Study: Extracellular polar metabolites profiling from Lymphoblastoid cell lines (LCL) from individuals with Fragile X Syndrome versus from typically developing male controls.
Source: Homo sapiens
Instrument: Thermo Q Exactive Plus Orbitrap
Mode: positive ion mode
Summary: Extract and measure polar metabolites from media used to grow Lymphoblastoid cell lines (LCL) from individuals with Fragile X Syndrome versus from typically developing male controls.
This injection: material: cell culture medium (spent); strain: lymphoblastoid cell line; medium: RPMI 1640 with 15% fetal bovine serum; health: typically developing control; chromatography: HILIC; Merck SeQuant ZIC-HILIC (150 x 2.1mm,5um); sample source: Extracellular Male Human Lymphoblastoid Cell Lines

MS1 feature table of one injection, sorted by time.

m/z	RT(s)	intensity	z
220.042	150	1.1e5	-
323.080	150	1.0e5	-
163.123	150	9.3e4	-
103.076	150	5.7e4	-
182.117	150	4.4e4	-
239.139	151	4.4e5	1
862.277	151	3.6e5	1
192.159	151	3.3e5	-
907.335	151	2.8e5	1
284.196	151	2.8e5	1
284.206	151	2.0e5	-
256.175	151	2.0e5	-
325.121	151	2.0e5	-
133.086	151	1.9e5	-
453.343	151	1.7e5	-
516.216	151	1.7e5	-
471.158	151	1.6e5	-
271.165	151	1.5e5	-
198.149	151	1.4e5	-
340.259	151	1.2e5	-
255.159	151	1.2e5	-
879.303	151	1.1e5	-
261.130	151	1.0e5	-
120.081	151	9.8e4	-
237.148	151	9.7e4	-
279.116	151	9.0e4	-
326.378	151	7.3e4	-
156.102	151	5.8e4	-
155.081	151	3.6e4	-
258.079	153	2.4e5	-
288.217	153	2.1e5	-
232.108	153	2.0e5	-
89.060	153	2.0e5	-
515.169	153	1.6e5	-
134.063	153	1.6e5	-
159.092	153	1.1e5	-
217.104	153	1.0e5	-
208.097	153	8.2e4	-
185.128	153	6.9e4	-
177.113	153	6.8e4	-
396.153	153	6.7e4	-
170.165	153	3.7e4	-
274.201	154	1.9e5	-
240.180	154	1.1e5	-
165.112	154	9.1e4	-
311.080	154	6.2e4	-
198.017	154	5.3e4	-
117.066	154	4.6e4	-
242.284	156	1.6e5	-
313.118	156	5.1e4	-
132.981	156	4.4e4	-
136.021	157	3.4e5	-
425.137	157	2.6e5	1
144.048	157	1.5e5	-
360.362	157	1.1e5	1
486.292	157	5.5e4	-
128.071	157	4.9e4	-
173.071	157	4.2e4	-
114.105	157	4.0e4	-
173.128	157	3.8e4	-
762.217	157	2.9e4	-
178.086	159	1.9e5	-
76.040	159	1.4e5	-
144.927	159	8.6e4	-
227.106	159	7.9e4	-
125.090	159	4.8e4	-
124.043	159	4.7e4	-
200.128	159	4.1e4	-
112.089	159	3.6e4	-
101.116	159	3.6e4	-
150.091	159	3.3e4	-
113.112	159	3.1e4	-
234.918	159	3.1e4	-
184.097	159	3.1e4	-
120.102	160	2.9e5	-
227.175	160	9.5e4	-
226.012	160	9.2e4	-
238.045	160	6.7e4	-
152.082	162	1.8e5	-
249.134	162	1.3e5	-
312.362	162	5.5e4	-
312.253	162	5.4e4	-
189.113	162	5.3e4	-
186.008	162	3.9e4	-
281.070	162	3.3e4	-
236.164	162	3.2e4	-
127.039	163	4.3e5	-
142.050	163	2.0e5	-
74.099	163	7.7e4	-
114.055	163	5.3e4	-
163.133	163	3.2e4	-
138.091	164	7.3e4	-
125.038	164	3.6e4	-
115.954	164	3.0e4	-
116.962	164	2.8e4	-
171.185	166	1.1e5	-
188.110	166	3.3e4	-
134.118	166	3.1e4	-
201.123	166	3.0e4	-
133.076	169	6.2e4	-
185.165	169	4.8e4	-
314.268	169	3.3e4	-
332.331	170	4.8e5	1
219.059	170	5.2e4	-
84.045	170	4.2e4	-
99.067	170	3.2e4	-
285.200	172	3.0e4	-
120.056	173	6.6e4	-
182.190	173	3.6e4	-
121.076	173	3.1e4	-
194.154	173	2.8e4	-
175.086	175	1.3e5	-
339.264	175	3.8e4	-
551.631	175	3.8e4	-
165.102	175	2.9e4	-
265.075	176	1.2e5	-
151.096	178	4.2e5	-
298.041	178	8.1e4	-
129.066	178	4.4e4	-
168.123	178	4.4e4	-
164.107	178	4.0e4	-
315.328	178	3.8e4	-
223.015	179	9.6e4	-
147.055	179	6.0e4	-
188.128	179	5.8e4	-
186.149	179	3.8e4	-
85.040	179	3.8e4	-
290.269	179	3.7e4	-
97.040	179	3.5e4	-
980.275	179	3.4e4	1
83.050	179	3.2e4	-
118.069	180	2.2e5	-
221.017	180	2.1e5	-
211.107	180	1.9e5	-
107.967	180	7.1e4	-
262.088	180	5.2e4	-
187.060	180	5.2e4	-
166.032	180	3.8e4	-
215.175	180	3.8e4	-
111.044	180	3.5e4	-
167.081	180	3.1e4	-
296.043	182	1.7e5	-
224.029	182	6.2e4	-
225.994	182	6.0e4	-
160.984	182	3.9e4	-
155.093	182	3.4e4	-
346.310	182	3.3e4	-
176.143	182	2.9e4	-
464.030	183	3.1e5	1
400.069	183	2.0e5	1
161.071	183	6.9e4	-
468.022	183	5.4e4	-
302.123	183	5.3e4	-
332.075	183	4.9e4	-
261.189	183	3.6e4	-
169.170	183	3.1e4	-
157.994	183	2.8e4	-
181.108	185	1.6e5	-
116.053	185	1.2e5	-
134.063	185	8.6e4	-
256.041	185	8.0e4	-
290.041	185	7.5e4	-
359.003	185	5.8e4	-
88.079	185	4.2e4	-
395.107	185	3.9e4	-
183.113	185	3.3e4	-
215.014	185	2.7e4	-
200.164	185	2.7e4	-
174.055	186	1.7e5	-
298.096	186	3.2e4	-
168.158	186	3.1e4	-
180.065	188	8.0e4	-
474.312	188	6.5e4	-
339.033	188	4.9e4	-
126.055	188	3.9e4	-
130.032	188	3.8e4	-
201.123	188	3.5e4	-
258.036	188	3.2e4	-
76.076	189	4.9e4	-
167.118	189	4.8e4	-
127.061	189	3.2e4	-
260.185	191	2.3e5	-
105.034	191	1.5e5	-
174.112	191	6.0e4	-
448.053	191	5.2e4	-
135.066	191	4.8e4	-
121.076	191	3.6e4	-
106.032	191	3.4e4	-
455.112	191	2.9e4	-
226.107	192	2.4e5	-
123.050	192	1.4e5	-
184.206	192	9.1e4	-
156.158	192	5.5e4	-
560.470	192	4.7e4	-
287.080	192	4.4e4	-
196.133	192	4.0e4	-
126.077	192	3.7e4	-
399.027	194	1.9e5	1
399.250	194	5.8e4	-
158.129	194	3.5e4	-
